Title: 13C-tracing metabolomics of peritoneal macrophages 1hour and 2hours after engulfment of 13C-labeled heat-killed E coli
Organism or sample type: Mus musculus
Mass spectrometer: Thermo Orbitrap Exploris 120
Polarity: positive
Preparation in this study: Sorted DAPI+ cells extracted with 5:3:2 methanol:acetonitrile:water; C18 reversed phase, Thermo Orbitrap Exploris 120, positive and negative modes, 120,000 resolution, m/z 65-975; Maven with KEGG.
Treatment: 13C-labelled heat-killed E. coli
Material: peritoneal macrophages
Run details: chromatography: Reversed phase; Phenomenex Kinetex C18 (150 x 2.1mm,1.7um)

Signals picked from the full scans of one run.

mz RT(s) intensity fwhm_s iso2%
78.898 101 1.3e5 1 -
670.922 101 1.2e5 1 -
661.346 101 1.1e5 1 -
594.811 101 1.1e5 1 -
92.011 101 1.1e5 1 -
92.029 101 1.1e5 1 -
256.850 101 1.0e5 1 -
78.914 101 9.9e4 1 -
78.866 101 9.9e4 1 -
924.679 101 9.4e4 1 -
837.076 101 9.2e4 1 -
717.637 101 9.0e4 1 -
925.081 101 8.8e4 1 -
701.929 101 8.7e4 1 -
773.071 101 8.1e4 1 -
950.893 101 8.1e4 1 -
924.881 101 7.8e4 1 -
670.779 101 7.3e4 1 -
578.052 101 7.0e4 1 -
717.494 101 6.9e4 1 -
717.781 101 6.7e4 2 -
671.208 101 6.6e4 1 -
782.408 101 6.2e4 1 -
924.479 101 6.1e4 1 -
661.489 101 5.6e4 1 -
244.166 101 5.3e4 1 -
703.652 101 4.2e4 1 -
681.356 102 8.3e5 1 -
794.247 102 8.3e5 1 -
81.521 102 8.1e5 17 -
794.748 102 6.3e5 1 -
681.499 102 5.0e5 1 -
596.062 102 4.1e5 1 -
794.079 102 3.6e5 1 -
596.187 102 3.6e5 1 -
595.936 102 3.5e5 1 -
596.312 102 3.1e5 1 -
578.302 102 2.1e5 1 -
953.094 102 1.9e5 1 -
578.553 102 1.9e5 1 -
677.639 102 1.7e5 1 -
953.296 102 1.6e5 1 -
578.177 102 1.5e5 1 -
595.811 102 1.5e5 1 -
594.059 102 1.3e5 1 -
596.563 102 9.8e4 1 -
621.945 102 9.1e4 1 -
790.411 102 8.5e4 1 -
707.512 102 8.2e4 1 -
836.909 102 7.6e4 1 -
825.430 102 7.2e4 1 -
707.796 102 6.9e4 1 -
263.684 102 6.5e4 1 -
707.655 102 6.3e4 1 -
707.939 102 6.2e4 2 -
671.065 102 5.4e4 1 -
712.654 102 5.4e4 1 -
818.750 102 5.2e4 1 -
820.591 102 4.0e4 1 -
716.655 102 1.1e5 1 -
716.512 102 1.1e5 1 -
835.597 102 8.7e4 1 -
835.429 102 8.4e4 1 -
705.941 102 6.7e4 2 -
293.190 102 5.3e4 1 -
708.081 102 4.1e4 1 -
705.544 102 1.2e5 1 -
705.343 102 1.0e5 1 -
588.120 102 7.9e4 1 -
280.129 103 3.8e5 1 -
253.118 103 1.5e5 1 -
229.155 103 1.2e5 1 -
261.131 103 1.2e5 1 -
519.503 103 7.0e4 1 -
605.051 103 5.2e4 1 -
188.071 103 8.6e5 1 -
239.149 103 3.0e5 1 -
199.988 103 2.4e5 9 -
176.972 103 2.3e5 5 -
267.134 103 1.3e5 1 -
565.603 103 1.2e5 1 -
223.108 103 1.1e5 1 -
146.118 103 9.7e4 1 -
276.181 103 6.9e4 1 -
661.739 103 6.3e4 2 -
183.987 103 5.2e4 3 -
275.110 103 4.8e4 1 -
519.252 103 4.8e4 1 -
735.037 103 4.5e4 1 -
294.861 103 3.9e5 1 -
300.200 103 2.3e5 2 -
200.972 103 1.9e5 19 -
171.993 103 1.7e5 7 -
237.123 103 1.6e5 1 -
441.788 103 1.4e5 1 -
172.977 103 1.3e5 9 -
128.951 103 9.9e4 8 -
556.551 103 7.8e4 1 -
99.081 103 6.3e4 3 -
556.801 103 5.2e4 1 -
